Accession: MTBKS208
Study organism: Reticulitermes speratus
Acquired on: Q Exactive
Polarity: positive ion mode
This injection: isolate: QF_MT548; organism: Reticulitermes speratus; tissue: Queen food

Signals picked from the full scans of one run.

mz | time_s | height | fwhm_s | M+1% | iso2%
908.2590 | 2233 | 2.9e4 | 43 | - | -
511.8001 | 2233 | 2.9e4 | 68 | - | -
593.3794 | 2233 | 2.5e4 | 27 | - | -
572.5254 | 2235 | 5.6e4 | 8 | - | -
593.4549 | 2235 | 4.6e4 | 17 | - | -
239.2004 | 2235 | 2.6e4 | 52 | - | -
223.1691 | 2235 | 2.4e4 | 84 | - | -
269.1750 | 2235 | 2.3e4 | 29 | - | -
304.3035 | 2237 | 1.1e5 | 23 | - | -
342.3734 | 2237 | 7.5e4 | 10 | - | -
874.4958 | 2237 | 6.7e4 | 10 | - | -
890.4701 | 2237 | 6.4e4 | 8 | - | -
612.4240 | 2239 | 6.4e4 | 16 | - | -
304.3186 | 2239 | 3.7e4 | 15 | - | -
572.4504 | 2239 | 3.4e4 | 60 | - | -
907.2602 | 2239 | 2.8e4 | 144 | - | -
615.4963 | 2241 | 4.4e4 | 10 | - | -
304.1872 | 2243 | 9.9e4 | 35 | - | -
814.6327 | 2243 | 7.5e4 | 10 | - | -
802.6329 | 2243 | 5.8e4 | 18 | - | -
287.1653 | 2243 | 2.9e4 | 34 | - | -
344.2275 | 2243 | 2.6e4 | 18 | - | -
236.1726 | 2243 | 2.4e4 | 16 | - | -
595.4469 | 2245 | 7.3e4 | 16 | 34 | 37
304.3051 | 2247 | 1.1e5 | 54 | - | -
603.4963 | 2247 | 7.3e4 | 12 | - | -
613.4178 | 2247 | 5.8e4 | 14 | 33 | -
573.4652 | 2247 | 4.0e4 | 14 | - | -
226.9515 | 2247 | 3.1e4 | 45 | - | -
287.1715 | 2247 | 2.9e4 | 54 | - | -
304.3232 | 2247 | 2.8e4 | 18 | - | -
266.8417 | 2247 | 2.3e4 | 71 | - | -
304.1959 | 2249 | 1.2e5 | 38 | - | -
226.1591 | 2249 | 2.8e4 | 40 | - | -
446.0070 | 2249 | 2.5e4 | 16 | - | -
255.1954 | 2249 | 2.4e4 | 79 | - | -
304.2004 | 2251 | 4.3e4 | 52 | - | -
304.2930 | 2253 | 7.2e4 | 31 | - | -
388.2542 | 2253 | 3.1e4 | 69 | - | -
335.2217 | 2253 | 2.6e4 | 20 | - | -
